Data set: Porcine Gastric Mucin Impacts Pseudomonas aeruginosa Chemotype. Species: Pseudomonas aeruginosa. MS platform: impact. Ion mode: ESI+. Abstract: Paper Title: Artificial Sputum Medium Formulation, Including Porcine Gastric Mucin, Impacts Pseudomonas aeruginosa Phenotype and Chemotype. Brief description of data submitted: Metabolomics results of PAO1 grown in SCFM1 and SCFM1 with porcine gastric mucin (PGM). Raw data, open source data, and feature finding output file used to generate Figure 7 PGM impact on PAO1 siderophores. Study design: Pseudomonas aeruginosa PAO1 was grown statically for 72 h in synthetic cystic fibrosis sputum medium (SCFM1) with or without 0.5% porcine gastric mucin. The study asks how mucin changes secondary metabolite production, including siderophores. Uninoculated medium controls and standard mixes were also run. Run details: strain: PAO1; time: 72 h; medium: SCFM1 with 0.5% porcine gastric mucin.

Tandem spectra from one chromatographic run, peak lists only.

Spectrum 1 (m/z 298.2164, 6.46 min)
| m/z | rel. int. |
|---|---|
| 83.0509 | 5 |
| 97.0997 | 5 |
| 109.9948 | 7 |
| 118.0663 | 5 |
| 119.0090 | 5 |
| 122.0588 | 5 |
| 137.0631 | 4 |
| 144.0449 | 12 |
| 158.0559 | 11 |
| 159.0677 | 100 |
| 168.0795 | 14 |
| 172.0736 | 44 |
| 183.0662 | 9 |
| 184.0747 | 92 |
| 185.0811 | 70 |
| 186.0904 | 11 |
| 187.9243 | 5 |
| 198.0908 | 6 |
| 200.1097 | 4 |
| 211.0946 | 5 |
| 214.9712 | 4 |
| 222.1103 | 5 |
| 240.2255 | 4 |
| 252.2619 | 4 |
| 298.2166 | 66 |

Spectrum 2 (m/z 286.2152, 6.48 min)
| m/z | rel. int. |
|---|---|
| 68.0119 | 1 |
| 106.0683 | 1 |
| 130.0652 | 4 |
| 146.0639 | 3 |
| 159.0670 | 59 |
| 168.0788 | 4 |
| 169.0937 | 2 |
| 172.0760 | 37 |
| 174.0864 | 4 |
| 184.0752 | 37 |
| 187.0933 | 5 |
| 198.0925 | 5 |
| 215.1254 | 2 |
| 242.1484 | 2 |
| 249.1858 | 4 |
| 268.3003 | 3 |
| 284.2005 | 27 |
| 286.2163 | 100 |

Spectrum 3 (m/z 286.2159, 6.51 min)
| m/z | rel. int. |
|---|---|
| 84.9584 | 2 |
| 119.0858 | 2 |
| 121.0125 | 2 |
| 125.0563 | 2 |
| 138.1268 | 2 |
| 144.0464 | 2 |
| 152.0542 | 3 |
| 156.0812 | 2 |
| 158.0562 | 2 |
| 159.0663 | 70 |
| 162.0610 | 2 |
| 163.1454 | 2 |
| 168.0774 | 3 |
| 172.0750 | 29 |
| 175.0609 | 4 |
| 184.0759 | 34 |
| 185.0805 | 10 |
| 186.0880 | 9 |
| 191.0752 | 2 |
| 198.0918 | 4 |
| 203.1789 | 2 |
| 223.0737 | 2 |
| 228.1389 | 3 |
| 268.3011 | 2 |
| 284.2006 | 26 |
| 286.2160 | 100 |

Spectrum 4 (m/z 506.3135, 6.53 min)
| m/z | rel. int. |
|---|---|
| 123.0404 | 4 |
| 149.1276 | 5 |
| 168.1269 | 5 |
| 179.1065 | 5 |
| 197.0504 | 5 |
| 197.1057 | 5 |
| 210.0772 | 29 |
| 236.0960 | 17 |
| 243.1248 | 5 |
| 251.1120 | 8 |
| 266.1677 | 4 |
| 277.9555 | 4 |
| 280.1958 | 5 |
| 295.2270 | 9 |
| 311.1222 | 7 |
| 363.0668 | 7 |
| 381.1649 | 4 |
| 391.2405 | 4 |
| 408.2033 | 4 |
| 421.2135 | 6 |
| 449.2463 | 19 |
| 469.0924 | 4 |
| 491.2897 | 7 |
| 504.3686 | 5 |
| 506.3132 | 100 |

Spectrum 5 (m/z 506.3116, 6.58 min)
| m/z | rel. int. |
|---|---|
| 97.0625 | 5 |
| 142.9376 | 5 |
| 151.1105 | 5 |
| 173.0802 | 6 |
| 184.9066 | 5 |
| 193.1588 | 4 |
| 197.0742 | 5 |
| 211.0865 | 46 |
| 213.1835 | 6 |
| 232.1311 | 5 |
| 250.1099 | 14 |
| 277.2113 | 5 |
| 295.2268 | 8 |
| 317.0028 | 5 |
| 331.0286 | 6 |
| 339.2184 | 5 |
| 346.1427 | 4 |
| 355.1383 | 5 |
| 385.0964 | 4 |
| 390.8669 | 5 |
| 413.8723 | 5 |
| 450.2457 | 15 |
| 452.1093 | 4 |
| 459.2639 | 5 |
| 491.2932 | 7 |
| 503.2926 | 7 |
| 504.3632 | 9 |
| 506.3131 | 100 |

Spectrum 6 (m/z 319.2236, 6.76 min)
| m/z | rel. int. |
|---|---|
| 78.0388 | 5 |
| 95.0818 | 9 |
| 153.0203 | 6 |
| 159.0657 | 13 |
| 172.0733 | 22 |
| 183.0654 | 8 |
| 186.0861 | 7 |
| 210.0849 | 5 |
| 215.1440 | 5 |
| 257.1587 | 5 |
| 301.2112 | 5 |
| 317.2045 | 4 |
| 319.2220 | 100 |

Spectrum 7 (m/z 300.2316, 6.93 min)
| m/z | rel. int. |
|---|---|
| 130.0642 | 1 |
| 158.0602 | 1 |
| 159.0676 | 42 |
| 168.0812 | 3 |
| 170.0585 | 1 |
| 172.0750 | 20 |
| 184.0751 | 27 |
| 185.0821 | 17 |
| 186.0888 | 7 |
| 187.0949 | 1 |
| 198.0918 | 3 |
| 228.1365 | 1 |
| 242.1559 | 1 |
| 298.2163 | 32 |
| 300.2317 | 100 |

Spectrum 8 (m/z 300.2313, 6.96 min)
| m/z | rel. int. |
|---|---|
| 159.0675 | 44 |
| 161.0770 | 1 |
| 168.0804 | 3 |
| 172.0755 | 29 |
| 173.0816 | 7 |
| 174.0876 | 1 |
| 184.0747 | 24 |
| 185.0820 | 15 |
| 198.0908 | 2 |
| 200.1049 | 2 |
| 298.2158 | 23 |
| 300.2317 | 100 |

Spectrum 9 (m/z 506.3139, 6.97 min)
| m/z | rel. int. |
|---|---|
| 139.0774 | 6 |
| 176.1151 | 5 |
| 184.0746 | 6 |
| 197.0682 | 6 |
| 207.0225 | 6 |
| 211.0858 | 27 |
| 212.0932 | 26 |
| 236.0899 | 13 |
| 250.1110 | 17 |
| 267.0698 | 6 |
| 277.2188 | 10 |
| 292.0179 | 6 |
| 295.2245 | 13 |
| 308.1768 | 6 |
| 314.1052 | 7 |
| 338.9338 | 6 |
| 351.1275 | 9 |
| 375.1006 | 6 |
| 383.1588 | 7 |
| 410.1695 | 11 |
| 427.1819 | 7 |
| 428.2584 | 6 |
| 449.2443 | 11 |
| 470.3576 | 5 |
| 489.2729 | 6 |
| 491.2841 | 9 |
| 503.3048 | 6 |
| 506.3143 | 100 |

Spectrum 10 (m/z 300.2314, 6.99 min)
| m/z | rel. int. |
|---|---|
| 99.0795 | 1 |
| 131.0703 | 1 |
| 136.0659 | 1 |
| 145.0499 | 1 |
| 158.0576 | 3 |
| 159.0673 | 37 |
| 168.0801 | 5 |
| 172.0740 | 22 |
| 184.0748 | 29 |
| 186.0886 | 6 |
| 198.0901 | 4 |
| 205.0211 | 1 |
| 212.1052 | 2 |
| 216.0595 | 1 |
| 228.1095 | 1 |
| 282.2816 | 2 |
| 285.1478 | 1 |
| 298.2147 | 20 |
| 300.2313 | 100 |

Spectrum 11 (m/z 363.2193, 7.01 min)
| m/z | rel. int. |
|---|---|
| 73.0274 | 13 |
| 77.0051 | 3 |
| 85.1001 | 4 |
| 104.9995 | 100 |
| 106.0028 | 5 |
| 163.0747 | 4 |
| 177.0212 | 11 |
| 184.0751 | 2 |
| 324.3622 | 4 |
| 359.3702 | 3 |

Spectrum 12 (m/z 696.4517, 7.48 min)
| m/z | rel. int. |
|---|---|
| 71.0146 | 7 |
| 85.0273 | 10 |
| 101.0591 | 7 |
| 129.0518 | 41 |
| 147.0649 | 20 |
| 153.1268 | 9 |
| 159.0647 | 9 |
| 171.1365 | 37 |
| 184.0724 | 72 |
| 199.1676 | 21 |
| 211.1313 | 8 |
| 239.0897 | 10 |
| 257.1009 | 6 |
| 293.1194 | 6 |
| 315.1059 | 56 |
| 333.1146 | 8 |
| 337.1717 | 6 |
| 341.2084 | 9 |
| 357.1908 | 8 |
| 387.3131 | 9 |
| 409.2906 | 100 |
| 419.7079 | 6 |
| 503.2426 | 45 |
| 508.7230 | 6 |
| 531.2834 | 13 |
| 555.3459 | 58 |
| 666.3692 | 7 |
| 693.4463 | 8 |

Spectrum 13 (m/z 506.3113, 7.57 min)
| m/z | rel. int. |
|---|---|
| 77.0381 | 4 |
| 135.1222 | 5 |
| 184.0694 | 8 |
| 197.0714 | 4 |
| 206.0633 | 4 |
| 210.0771 | 30 |
| 212.0894 | 11 |
| 236.0921 | 16 |
| 238.1294 | 5 |
| 250.1091 | 12 |
| 277.2139 | 8 |
| 295.2263 | 15 |
| 307.1834 | 5 |
| 319.2036 | 4 |
| 324.3233 | 4 |
| 335.7769 | 4 |
| 349.0037 | 4 |
| 365.1406 | 4 |
| 383.1143 | 6 |
| 387.9995 | 4 |
| 411.0936 | 4 |
| 424.1835 | 4 |
| 440.1559 | 5 |
| 449.2446 | 12 |
| 458.2693 | 4 |
| 491.2972 | 6 |
| 504.2951 | 5 |
| 506.3119 | 100 |

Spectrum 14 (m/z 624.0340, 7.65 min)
| m/z | rel. int. |
|---|---|
| 393.9689 | 3 |
| 455.9905 | 2 |
| 477.9874 | 6 |
| 540.0051 | 11 |
| 558.0178 | 3 |
| 622.0291 | 100 |

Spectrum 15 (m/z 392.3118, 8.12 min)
| m/z | rel. int. |
|---|---|
| 80.9484 | 4 |
| 94.0293 | 5 |
| 108.0405 | 3 |
| 136.9361 | 4 |
| 143.0806 | 4 |
| 149.1009 | 3 |
| 164.1095 | 4 |
| 177.1256 | 3 |
| 179.1026 | 3 |
| 184.2114 | 4 |
| 199.0245 | 4 |
| 206.1474 | 4 |
| 219.2154 | 4 |
| 222.0820 | 3 |
| 247.0763 | 3 |
| 262.1774 | 100 |
| 263.1804 | 18 |
| 276.1923 | 20 |
| 294.1522 | 4 |
| 308.2018 | 4 |
| 308.2656 | 4 |
| 319.1953 | 3 |
| 359.2054 | 3 |
| 374.1714 | 3 |
| 374.3120 | 7 |
| 389.2646 | 6 |
| 390.2916 | 4 |

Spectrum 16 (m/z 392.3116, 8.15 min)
| m/z | rel. int. |
|---|---|
| 81.0149 | 5 |
| 94.0232 | 9 |
| 107.0482 | 8 |
| 135.0004 | 17 |
| 149.0277 | 10 |
| 151.0965 | 8 |
| 175.1491 | 6 |
| 188.9877 | 7 |
| 210.1879 | 8 |
| 262.1779 | 100 |
| 263.1805 | 17 |
| 269.1114 | 8 |
| 291.2145 | 7 |
| 296.2000 | 8 |
| 309.1533 | 7 |
| 333.1256 | 8 |
| 338.0682 | 10 |
| 362.2639 | 8 |
| 389.2814 | 7 |

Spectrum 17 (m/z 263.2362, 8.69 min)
| m/z | rel. int. |
|---|---|
| 80.9513 | 2 |
| 104.0471 | 2 |
| 107.0676 | 2 |
| 129.0614 | 3 |
| 133.0515 | 3 |
| 137.0539 | 3 |
| 147.0672 | 23 |
| 158.0580 | 2 |
| 162.0527 | 4 |
| 175.0619 | 100 |
| 188.0703 | 18 |
| 202.0832 | 4 |
| 260.1639 | 91 |
| 261.1672 | 19 |

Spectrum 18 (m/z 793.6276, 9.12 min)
| m/z | rel. int. |
|---|---|
| 102.0897 | 10 |
| 136.0733 | 10 |
| 146.9799 | 17 |
| 162.9550 | 17 |
| 165.1049 | 16 |
| 184.0721 | 93 |
| 186.0773 | 12 |
| 204.0848 | 34 |
| 206.1520 | 15 |
| 221.1739 | 75 |
| 222.1769 | 15 |
| 250.1784 | 72 |
| 262.0486 | 11 |
| 264.2629 | 21 |
| 266.1732 | 54 |
| 278.1719 | 12 |
| 362.3043 | 16 |
| 406.2931 | 13 |
| 611.4664 | 42 |
| 613.4807 | 99 |
| 614.4849 | 26 |
| 615.4935 | 34 |
| 735.4501 | 26 |
| 737.4681 | 100 |
| 739.4861 | 48 |
| 740.4965 | 11 |
| 741.5381 | 14 |
| 791.6026 | 11 |

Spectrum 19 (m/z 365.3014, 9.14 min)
| m/z | rel. int. |
|---|---|
| 60.0789 | 3 |
| 83.0468 | 4 |
| 110.0677 | 4 |
| 135.1166 | 5 |
| 147.0110 | 4 |
| 151.0953 | 4 |
| 152.0755 | 5 |
| 181.0735 | 4 |
| 193.1960 | 4 |
| 221.1146 | 4 |
| 223.2289 | 4 |
| 258.2159 | 3 |
| 267.1808 | 3 |
| 277.2296 | 4 |
| 294.0610 | 4 |
| 311.1523 | 3 |
| 319.2997 | 4 |
| 324.3226 | 17 |
| 336.2271 | 4 |
| 362.3062 | 4 |
| 363.2776 | 4 |
| 365.3022 | 100 |

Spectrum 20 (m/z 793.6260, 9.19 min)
| m/z | rel. int. |
|---|---|
| 81.0170 | 18 |
| 94.0247 | 9 |
| 108.0398 | 3 |
| 122.0566 | 4 |
| 136.0727 | 6 |
| 137.0798 | 6 |
| 150.0894 | 6 |
| 164.1044 | 9 |
| 178.1200 | 11 |
| 179.1250 | 2 |
| 184.0709 | 4 |
| 192.1351 | 6 |
| 206.1507 | 14 |
| 220.1663 | 7 |
| 221.1746 | 67 |
| 222.1785 | 14 |
| 248.1616 | 9 |
| 250.1772 | 100 |
| 251.1816 | 13 |
| 266.1713 | 20 |
| 267.1738 | 3 |
| 362.3033 | 6 |

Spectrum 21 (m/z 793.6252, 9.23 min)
| m/z | rel. int. |
|---|---|
| 81.0174 | 25 |
| 94.0242 | 10 |
| 122.0558 | 6 |
| 137.0798 | 12 |
| 146.9808 | 7 |
| 150.0894 | 12 |
| 162.9516 | 7 |
| 164.1038 | 17 |
| 178.1195 | 12 |
| 184.0714 | 53 |
| 192.1342 | 8 |
| 206.1497 | 27 |
| 221.1740 | 100 |
| 222.1771 | 19 |
| 236.1645 | 11 |
| 237.1659 | 6 |
| 248.1614 | 7 |
| 250.1765 | 99 |
| 252.1564 | 6 |
| 266.1684 | 34 |
| 362.2987 | 10 |
| 407.3201 | 6 |
| 408.3082 | 9 |
| 613.4777 | 22 |
| 737.4678 | 13 |
| 739.4893 | 6 |
| 781.5741 | 7 |
| 790.5626 | 8 |

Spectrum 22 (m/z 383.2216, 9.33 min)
| m/z | rel. int. |
|---|---|
| 69.0682 | 8 |
| 81.0689 | 5 |
| 97.1022 | 8 |
| 112.9894 | 6 |
| 123.1134 | 4 |
| 126.9636 | 4 |
| 130.0791 | 4 |
| 140.9939 | 10 |
| 143.9899 | 6 |
| 152.9969 | 10 |
| 154.9876 | 6 |
| 162.1332 | 7 |
| 165.0915 | 4 |
| 167.0390 | 5 |
| 168.9784 | 7 |
| 172.9908 | 13 |
| 179.0384 | 7 |
| 185.0099 | 21 |
| 193.1612 | 4 |
| 201.0116 | 5 |
| 209.0596 | 4 |
| 213.0424 | 7 |
| 240.0743 | 5 |
| 303.3027 | 7 |
| 321.3177 | 9 |
| 340.3602 | 6 |
| 380.2771 | 4 |
| 383.2228 | 100 |

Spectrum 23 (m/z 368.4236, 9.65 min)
| m/z | rel. int. |
|---|---|
| 71.0863 | 1 |
| 97.1010 | 1 |
| 111.0741 | 1 |
| 123.0787 | 2 |
| 130.0738 | 1 |
| 131.0867 | 1 |
| 137.1353 | 1 |
| 159.1173 | 2 |
| 162.9040 | 1 |
| 174.9868 | 1 |
| 183.0617 | 1 |
| 184.0733 | 5 |
| 185.0427 | 7 |
| 191.1730 | 1 |
| 241.1585 | 1 |
| 257.0781 | 1 |
| 264.2663 | 4 |
| 279.1487 | 1 |
| 294.0526 | 15 |
| 305.1945 | 1 |
| 324.3246 | 4 |
| 325.2086 | 1 |
| 365.3164 | 2 |
| 368.4242 | 100 |

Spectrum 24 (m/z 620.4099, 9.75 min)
| m/z | rel. int. |
|---|---|
| 89.0573 | 3 |
| 105.0666 | 3 |
| 133.0840 | 5 |
| 144.0758 | 4 |
| 166.0883 | 14 |
| 177.1137 | 2 |
| 184.0674 | 3 |
| 188.1024 | 6 |
| 210.1156 | 5 |
| 232.1224 | 2 |
| 254.1434 | 3 |
| 265.1669 | 2 |
| 282.2743 | 2 |
| 336.7520 | 3 |
| 375.2012 | 2 |
| 377.2089 | 2 |
| 455.9871 | 3 |
| 477.9905 | 2 |
| 540.0074 | 9 |
| 558.4398 | 2 |
| 609.4230 | 2 |
| 609.9172 | 3 |
| 616.5827 | 4 |
| 617.4691 | 4 |
| 617.9291 | 6 |
| 618.4342 | 5 |
| 618.5713 | 3 |
| 620.4089 | 100 |

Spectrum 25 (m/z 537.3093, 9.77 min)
| m/z | rel. int. |
|---|---|
| 85.0237 | 6 |
| 97.0638 | 6 |
| 133.0843 | 8 |
| 217.1273 | 7 |
| 239.1239 | 10 |
| 246.9102 | 7 |
| 253.1057 | 8 |
| 257.1388 | 8 |
| 258.1501 | 14 |
| 260.1617 | 20 |
| 264.2650 | 43 |
| 273.7957 | 8 |
| 282.2777 | 100 |
| 283.2792 | 21 |
| 286.1775 | 7 |
| 299.3041 | 25 |
| 318.7833 | 9 |
| 363.7843 | 18 |
| 379.7842 | 19 |
| 408.7854 | 7 |
| 417.3006 | 7 |
| 453.7784 | 18 |
| 477.3125 | 12 |
| 479.2684 | 20 |
| 480.2733 | 8 |
| 497.2773 | 9 |
| 533.4877 | 7 |
| 537.3152 | 28 |

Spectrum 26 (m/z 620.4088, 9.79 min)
| m/z | rel. int. |
|---|---|
| 90.0592 | 2 |
| 105.0717 | 2 |
| 133.0853 | 7 |
| 144.0748 | 4 |
| 147.1199 | 2 |
| 166.0900 | 5 |
| 177.1118 | 3 |
| 203.0914 | 2 |
| 211.0826 | 3 |
| 232.1277 | 4 |
| 266.1743 | 3 |
| 275.1636 | 3 |
| 345.1440 | 2 |
| 375.1910 | 2 |
| 377.2077 | 3 |
| 379.2538 | 3 |
| 455.9853 | 3 |
| 477.9880 | 4 |
| 483.2771 | 3 |
| 540.0135 | 10 |
| 558.0115 | 4 |
| 601.4625 | 2 |
| 609.4318 | 3 |
| 616.5886 | 6 |
| 617.4256 | 5 |
| 617.9280 | 4 |
| 618.4367 | 9 |
| 620.4067 | 100 |

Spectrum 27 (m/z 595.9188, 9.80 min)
| m/z | rel. int. |
|---|---|
| 89.0595 | 42 |
| 124.0800 | 20 |
| 133.0853 | 100 |
| 144.0769 | 37 |
| 166.0901 | 54 |
| 177.1106 | 86 |
| 188.1034 | 41 |
| 210.1161 | 23 |
| 215.1441 | 13 |
| 232.1317 | 31 |
| 265.1700 | 34 |
| 299.3073 | 17 |
| 310.3145 | 41 |
| 327.3368 | 59 |
| 333.1863 | 23 |
| 363.2086 | 14 |
| 377.2128 | 23 |
| 386.3722 | 13 |
| 529.3710 | 13 |
| 569.3181 | 21 |
| 581.1816 | 14 |
| 587.4020 | 67 |
| 592.3636 | 24 |
| 592.8226 | 37 |
| 593.4082 | 16 |
| 593.6026 | 38 |
| 594.4160 | 63 |
| 595.9141 | 49 |

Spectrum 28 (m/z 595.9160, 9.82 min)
| m/z | rel. int. |
|---|---|
| 89.0595 | 52 |
| 97.1043 | 21 |
| 105.0686 | 31 |
| 117.0854 | 28 |
| 133.0836 | 88 |
| 159.0971 | 22 |
| 166.0904 | 100 |
| 177.1128 | 84 |
| 221.1341 | 25 |
| 232.1271 | 37 |
| 254.1471 | 27 |
| 267.1450 | 20 |
| 276.1583 | 22 |
| 310.3114 | 78 |
| 312.2086 | 20 |
| 316.1989 | 23 |
| 319.2040 | 24 |
| 327.3387 | 59 |
| 485.3512 | 25 |
| 525.2866 | 24 |
| 551.5092 | 40 |
| 587.4094 | 77 |
| 592.3109 | 39 |
| 592.3972 | 33 |
| 592.8228 | 36 |
| 593.4411 | 23 |
| 593.5908 | 43 |
| 595.9196 | 52 |

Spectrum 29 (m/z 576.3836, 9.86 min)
| m/z | rel. int. |
|---|---|
| 99.1141 | 1 |
| 133.0859 | 3 |
| 135.0993 | 2 |
| 144.0761 | 10 |
| 166.0904 | 5 |
| 177.1122 | 4 |
| 210.1146 | 4 |
| 212.0946 | 2 |
| 221.1416 | 2 |
| 276.1559 | 2 |
| 279.2291 | 2 |
| 298.6737 | 3 |
| 343.3403 | 2 |
| 380.2746 | 2 |
| 407.3271 | 2 |
| 419.2275 | 2 |
| 463.3844 | 2 |
| 481.2693 | 1 |
| 521.3689 | 2 |
| 537.3115 | 11 |
| 538.3120 | 7 |
| 565.3976 | 3 |
| 569.3128 | 2 |
| 573.3322 | 2 |
| 573.5010 | 3 |
| 573.9006 | 2 |
| 574.4755 | 4 |
| 576.3848 | 100 |

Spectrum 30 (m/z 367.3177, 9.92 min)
| m/z | rel. int. |
|---|---|
| 69.0676 | 13 |
| 83.0835 | 17 |
| 95.0833 | 20 |
| 107.0841 | 10 |
| 119.0835 | 18 |
| 141.0658 | 8 |
| 148.1182 | 8 |
| 159.1166 | 12 |
| 161.1108 | 8 |
| 169.0878 | 8 |
| 185.0390 | 88 |
| 193.1893 | 9 |
| 199.1558 | 12 |
| 207.2109 | 10 |
| 223.0890 | 11 |
| 260.0632 | 12 |
| 262.0829 | 32 |
| 267.1732 | 9 |
| 280.2652 | 10 |
| 287.2360 | 8 |
| 294.0523 | 100 |
| 296.0484 | 12 |
| 301.8456 | 12 |
| 324.3260 | 30 |
| 325.3279 | 12 |
| 365.1074 | 17 |
| 365.3089 | 8 |
| 367.3164 | 81 |

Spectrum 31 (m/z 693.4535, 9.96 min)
| m/z | rel. int. |
|---|---|
| 107.0874 | 5 |
| 133.0952 | 8 |
| 152.1146 | 7 |
| 184.0732 | 38 |
| 201.0822 | 6 |
| 204.0846 | 6 |
| 207.0981 | 9 |
| 211.0912 | 8 |
| 260.1637 | 8 |
| 309.2809 | 10 |
| 311.2943 | 9 |
| 415.2297 | 6 |
| 431.3764 | 5 |
| 433.2679 | 5 |
| 459.4194 | 5 |
| 483.3842 | 5 |
| 503.3288 | 7 |
| 506.3466 | 11 |
| 519.2810 | 5 |
| 530.3411 | 5 |
| 551.5134 | 5 |
| 625.3257 | 4 |
| 672.6895 | 5 |
| 677.4770 | 5 |
| 689.5184 | 7 |
| 690.1973 | 5 |
| 691.5028 | 16 |
| 693.4508 | 100 |

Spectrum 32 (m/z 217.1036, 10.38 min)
| m/z | rel. int. |
|---|---|
| 69.0682 | 8 |
| 82.9450 | 5 |
| 95.0705 | 4 |
| 97.0989 | 18 |
| 135.9252 | 7 |
| 156.1734 | 31 |
| 173.9887 | 4 |
| 174.1295 | 4 |
| 215.1243 | 21 |
| 217.1027 | 100 |

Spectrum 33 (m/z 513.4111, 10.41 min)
| m/z | rel. int. |
|---|---|
| 59.0461 | 3 |
| 91.0538 | 3 |
| 120.9901 | 2 |
| 125.0740 | 3 |
| 140.1061 | 2 |
| 151.1452 | 4 |
| 164.1198 | 4 |
| 205.1225 | 2 |
| 212.0887 | 2 |
| 212.1322 | 2 |
| 248.2480 | 2 |
| 256.2472 | 3 |
| 257.1316 | 2 |
| 273.2620 | 2 |
| 282.2778 | 4 |
| 285.3050 | 2 |
| 303.1870 | 2 |
| 310.3062 | 2 |
| 329.0065 | 2 |
| 361.1432 | 4 |
| 401.2259 | 4 |
| 417.2148 | 4 |
| 510.3444 | 5 |
| 510.4283 | 3 |
| 510.8510 | 5 |
| 511.2135 | 2 |
| 511.4000 | 11 |
| 513.4115 | 100 |

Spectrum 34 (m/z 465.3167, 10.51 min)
| m/z | rel. int. |
|---|---|
| 69.0689 | 19 |
| 93.0687 | 17 |
| 109.1005 | 13 |
| 123.0440 | 14 |
| 125.1343 | 14 |
| 137.0966 | 11 |
| 159.1151 | 17 |
| 180.1001 | 25 |
| 195.0871 | 13 |
| 200.1013 | 15 |
| 211.0902 | 37 |
| 219.2064 | 17 |
| 231.2111 | 12 |
| 243.0791 | 14 |
| 279.1226 | 22 |
| 328.1821 | 16 |
| 330.2043 | 16 |
| 337.1863 | 13 |
| 361.2589 | 11 |
| 383.3175 | 30 |
| 398.3761 | 11 |
| 409.2578 | 16 |
| 422.2087 | 16 |
| 428.3282 | 13 |
| 451.4878 | 14 |
| 463.1325 | 13 |
| 463.2997 | 36 |
| 465.3172 | 100 |

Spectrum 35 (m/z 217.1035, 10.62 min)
| m/z | rel. int. |
|---|---|
| 71.0831 | 7 |
| 80.9475 | 9 |
| 97.0996 | 15 |
| 135.9255 | 7 |
| 156.1748 | 37 |
| 197.1658 | 4 |
| 214.2141 | 6 |
| 215.0898 | 7 |
| 217.1040 | 100 |

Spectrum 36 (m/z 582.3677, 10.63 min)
| m/z | rel. int. |
|---|---|
| 282.2791 | 2 |
| 327.0770 | 8 |
| 328.0807 | 3 |
| 397.1557 | 21 |
| 467.2342 | 35 |
| 537.3130 | 100 |
| 538.3154 | 35 |
| 539.3192 | 8 |
| 578.6588 | 2 |
| 579.6621 | 3 |

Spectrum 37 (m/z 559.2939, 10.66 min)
| m/z | rel. int. |
|---|---|
| 70.0734 | 1 |
| 89.0595 | 1 |
| 96.0771 | 1 |
| 173.2090 | 1 |
| 194.0878 | 1 |
| 210.0781 | 2 |
| 264.2729 | 4 |
| 281.2935 | 3 |
| 282.2797 | 10 |
| 283.2641 | 1 |
| 299.3030 | 3 |
| 310.3119 | 15 |
| 327.3360 | 4 |
| 345.1634 | 3 |
| 363.1628 | 2 |
| 377.3271 | 1 |
| 398.1590 | 3 |
| 401.2196 | 4 |
| 457.2831 | 2 |
| 469.2325 | 3 |
| 520.5841 | 2 |
| 532.8707 | 1 |
| 539.3185 | 3 |
| 555.4724 | 2 |
| 556.1314 | 6 |
| 556.4907 | 3 |
| 557.4402 | 7 |
| 559.2944 | 100 |

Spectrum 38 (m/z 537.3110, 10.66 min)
| m/z | rel. int. |
|---|---|
| 60.0446 | 4 |
| 95.0864 | 5 |
| 240.2696 | 4 |
| 256.2620 | 17 |
| 257.2663 | 5 |
| 264.2635 | 4 |
| 274.7986 | 4 |
| 282.2788 | 100 |
| 291.8052 | 5 |
| 299.3075 | 24 |
| 307.7977 | 4 |
| 311.2947 | 15 |
| 318.7936 | 11 |
| 327.0777 | 45 |
| 363.7888 | 18 |
| 365.7879 | 3 |
| 377.7852 | 3 |
| 397.1575 | 26 |
| 398.1574 | 6 |
| 408.7878 | 14 |
| 451.7863 | 4 |
| 453.7840 | 18 |
| 467.2335 | 25 |
| 517.3920 | 3 |
| 533.4188 | 5 |
| 534.4033 | 4 |
| 535.3729 | 4 |
| 537.3126 | 35 |

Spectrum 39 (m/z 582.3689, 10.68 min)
| m/z | rel. int. |
|---|---|
| 71.0831 | 3 |
| 144.0738 | 3 |
| 195.0990 | 2 |
| 266.2727 | 3 |
| 282.2754 | 11 |
| 299.3049 | 5 |
| 310.3104 | 3 |
| 327.0774 | 15 |
| 328.0831 | 3 |
| 397.1571 | 29 |
| 467.2334 | 52 |
| 469.2399 | 5 |
| 537.3116 | 100 |
| 538.3139 | 43 |
| 539.3151 | 8 |
| 578.6588 | 10 |
| 579.3790 | 2 |
| 579.4697 | 2 |
| 579.6598 | 8 |
| 580.4280 | 2 |
| 580.6653 | 3 |

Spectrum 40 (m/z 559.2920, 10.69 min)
| m/z | rel. int. |
|---|---|
| 80.9456 | 11 |
| 89.0572 | 7 |
| 109.1024 | 13 |
| 210.0799 | 10 |
| 217.1625 | 4 |
| 261.2547 | 4 |
| 264.2683 | 7 |
| 274.1727 | 4 |
| 279.2803 | 4 |
| 281.2936 | 13 |
| 282.2787 | 66 |
| 299.3109 | 15 |
| 310.3122 | 50 |
| 327.3377 | 12 |
| 363.1666 | 6 |
| 392.0978 | 4 |
| 458.2903 | 4 |
| 469.2392 | 5 |
| 480.0902 | 6 |
| 493.4062 | 4 |
| 500.2449 | 4 |
| 538.4965 | 5 |
| 555.4770 | 6 |
| 556.1301 | 25 |
| 556.5657 | 6 |
| 557.1088 | 8 |
| 557.4415 | 45 |
| 559.2917 | 100 |

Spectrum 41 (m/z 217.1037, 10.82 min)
| m/z | rel. int. |
|---|---|
| 68.9957 | 4 |
| 97.0996 | 7 |
| 114.0875 | 4 |
| 125.0865 | 3 |
| 133.9288 | 7 |
| 156.1734 | 20 |
| 158.1771 | 4 |
| 173.9897 | 5 |
| 202.1460 | 3 |
| 214.2532 | 9 |
| 215.1265 | 12 |
| 217.1035 | 100 |

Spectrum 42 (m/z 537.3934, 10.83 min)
| m/z | rel. int. |
|---|---|
| 89.0589 | 2 |
| 133.0879 | 1 |
| 177.1133 | 1 |
| 203.1095 | 1 |
| 212.0868 | 1 |
| 232.1336 | 1 |
| 256.2589 | 1 |
| 281.2939 | 11 |
| 299.3048 | 11 |
| 327.2071 | 1 |
| 355.1742 | 1 |
| 369.2080 | 1 |
| 380.9315 | 1 |
| 421.2304 | 2 |
| 453.7867 | 23 |
| 471.1849 | 1 |
| 472.2481 | 1 |
| 473.8162 | 1 |
| 492.5113 | 2 |
| 496.4854 | 1 |
| 500.3015 | 1 |
| 520.4111 | 1 |
| 529.3733 | 1 |
| 533.8666 | 1 |
| 534.4164 | 2 |
| 535.4224 | 2 |
| 535.5185 | 4 |
| 537.3948 | 100 |

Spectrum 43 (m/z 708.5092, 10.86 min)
| m/z | rel. int. |
|---|---|
| 102.1334 | 8 |
| 123.1102 | 8 |
| 164.0193 | 5 |
| 176.1068 | 8 |
| 184.0716 | 52 |
| 187.0773 | 6 |
| 235.0978 | 5 |
| 251.1286 | 7 |
| 255.2290 | 5 |
| 264.2673 | 11 |
| 286.1756 | 6 |
| 298.2815 | 8 |
| 343.1382 | 5 |
| 439.2016 | 29 |
| 440.2201 | 10 |
| 463.2978 | 6 |
| 495.2651 | 60 |
| 537.4000 | 12 |
| 551.3266 | 100 |
| 607.3877 | 65 |
| 636.1609 | 5 |
| 647.4271 | 12 |
| 663.4539 | 54 |
| 665.4642 | 20 |
| 672.3926 | 6 |
| 705.4929 | 15 |
| 706.5156 | 6 |
| 706.7238 | 12 |

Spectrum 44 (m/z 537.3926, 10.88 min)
| m/z | rel. int. |
|---|---|
| 107.0023 | 2 |
| 123.1171 | 2 |
| 218.1983 | 2 |
| 236.0971 | 2 |
| 256.2621 | 6 |
| 264.2669 | 3 |
| 274.2718 | 3 |
| 281.2935 | 7 |
| 282.2792 | 37 |
| 283.2812 | 8 |
| 284.2940 | 7 |
| 286.1816 | 4 |
| 289.7912 | 2 |
| 299.3049 | 5 |
| 311.2950 | 10 |
| 318.7919 | 7 |
| 363.7874 | 8 |
| 369.2039 | 2 |
| 379.7831 | 2 |
| 397.1638 | 2 |
| 408.7865 | 11 |
| 453.7851 | 5 |
| 467.2259 | 2 |
| 534.4060 | 2 |
| 534.4970 | 2 |
| 535.3179 | 2 |
| 535.4935 | 3 |
| 537.3953 | 100 |

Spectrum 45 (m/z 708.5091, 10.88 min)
| m/z | rel. int. |
|---|---|
| 80.9444 | 5 |
| 116.0511 | 5 |
| 137.1166 | 5 |
| 156.1333 | 8 |
| 177.1068 | 6 |
| 184.0722 | 48 |
| 230.1542 | 5 |
| 264.2607 | 5 |
| 305.1617 | 5 |
| 375.1896 | 7 |
| 383.1371 | 8 |
| 439.2026 | 16 |
| 495.2640 | 100 |
| 497.2769 | 6 |
| 535.3005 | 6 |
| 537.3977 | 11 |
| 538.4039 | 8 |
| 551.3285 | 91 |
| 555.3905 | 4 |
| 590.8989 | 5 |
| 591.3752 | 5 |
| 607.3931 | 84 |
| 609.3931 | 12 |
| 647.4211 | 10 |
| 663.4509 | 76 |
| 673.3730 | 4 |
| 692.1051 | 6 |
| 705.5049 | 20 |

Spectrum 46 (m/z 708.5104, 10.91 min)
| m/z | rel. int. |
|---|---|
| 86.0955 | 4 |
| 125.0005 | 4 |
| 173.1343 | 4 |
| 184.0724 | 43 |
| 198.9737 | 4 |
| 363.1800 | 7 |
| 383.1409 | 5 |
| 432.3478 | 4 |
| 439.2026 | 23 |
| 495.2648 | 87 |
| 496.2689 | 23 |
| 535.3051 | 4 |
| 551.3259 | 71 |
| 552.3298 | 40 |
| 607.3911 | 100 |
| 608.3947 | 65 |
| 609.3896 | 13 |
| 647.4232 | 7 |
| 663.4524 | 85 |
| 664.4547 | 47 |
| 665.4470 | 16 |
| 666.4688 | 5 |
| 673.3944 | 4 |
| 704.5787 | 6 |
| 705.3826 | 10 |
| 705.5161 | 5 |
| 706.3718 | 5 |
| 708.5161 | 11 |

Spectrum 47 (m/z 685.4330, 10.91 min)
| m/z | rel. int. |
|---|---|
| 101.0590 | 2 |
| 111.1158 | 3 |
| 133.0858 | 4 |
| 156.1405 | 4 |
| 186.9761 | 2 |
| 211.0903 | 2 |
| 266.1759 | 3 |
| 280.2678 | 3 |
| 306.1136 | 3 |
| 313.2919 | 3 |
| 341.0215 | 2 |
| 384.1463 | 4 |
| 440.2057 | 3 |
| 496.2729 | 5 |
| 530.4500 | 2 |
| 535.2953 | 4 |
| 538.3973 | 4 |
| 552.3374 | 5 |
| 570.4985 | 2 |
| 604.4027 | 2 |
| 608.3911 | 4 |
| 647.4208 | 3 |
| 664.4511 | 4 |
| 666.4291 | 4 |
| 681.8811 | 2 |
| 683.4728 | 3 |
| 683.6577 | 2 |
| 685.4380 | 100 |

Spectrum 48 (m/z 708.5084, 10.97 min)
| m/z | rel. int. |
|---|---|
| 103.1325 | 3 |
| 184.0720 | 15 |
| 260.1594 | 2 |
| 340.3605 | 2 |
| 383.1372 | 5 |
| 439.2029 | 13 |
| 495.2647 | 95 |
| 551.3282 | 100 |
| 607.3906 | 98 |
| 608.3937 | 53 |
| 609.3992 | 11 |
| 647.4186 | 4 |
| 663.4528 | 75 |
| 664.4550 | 48 |
| 665.4603 | 13 |
| 705.5215 | 3 |
| 706.5155 | 3 |
| 708.5025 | 4 |

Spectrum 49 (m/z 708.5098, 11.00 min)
| m/z | rel. int. |
|---|---|
| 184.0727 | 7 |
| 383.1425 | 3 |
| 439.2026 | 16 |
| 495.2660 | 84 |
| 496.2682 | 26 |
| 551.3292 | 92 |
| 552.3319 | 35 |
| 553.3327 | 8 |
| 607.3902 | 100 |
| 608.3927 | 40 |
| 647.4320 | 2 |
| 663.4528 | 87 |
| 664.4549 | 44 |
| 665.4619 | 13 |
| 706.1387 | 2 |
| 706.5278 | 2 |
| 708.5067 | 3 |

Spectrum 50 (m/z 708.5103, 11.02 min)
| m/z | rel. int. |
|---|---|
| 184.0724 | 4 |
| 383.1389 | 3 |
| 439.2038 | 18 |
| 495.2657 | 94 |
| 496.2685 | 26 |
| 497.2707 | 6 |
| 551.3285 | 100 |
| 552.3308 | 38 |
| 553.3353 | 11 |
| 607.3917 | 100 |
| 608.3933 | 46 |
| 609.3938 | 10 |
| 610.4045 | 2 |
| 663.4540 | 75 |
| 664.4572 | 43 |
| 665.4609 | 9 |

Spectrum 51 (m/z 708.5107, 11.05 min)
| m/z | rel. int. |
|---|---|
| 383.1383 | 3 |
| 439.2028 | 19 |
| 440.2049 | 5 |
| 495.2667 | 100 |
| 496.2698 | 31 |
| 497.2725 | 6 |
| 551.3283 | 69 |
| 552.3315 | 27 |
| 553.3344 | 5 |
| 607.3903 | 54 |
| 608.3931 | 23 |
| 609.3962 | 6 |
| 663.4531 | 47 |
| 664.4556 | 25 |
| 665.4587 | 5 |
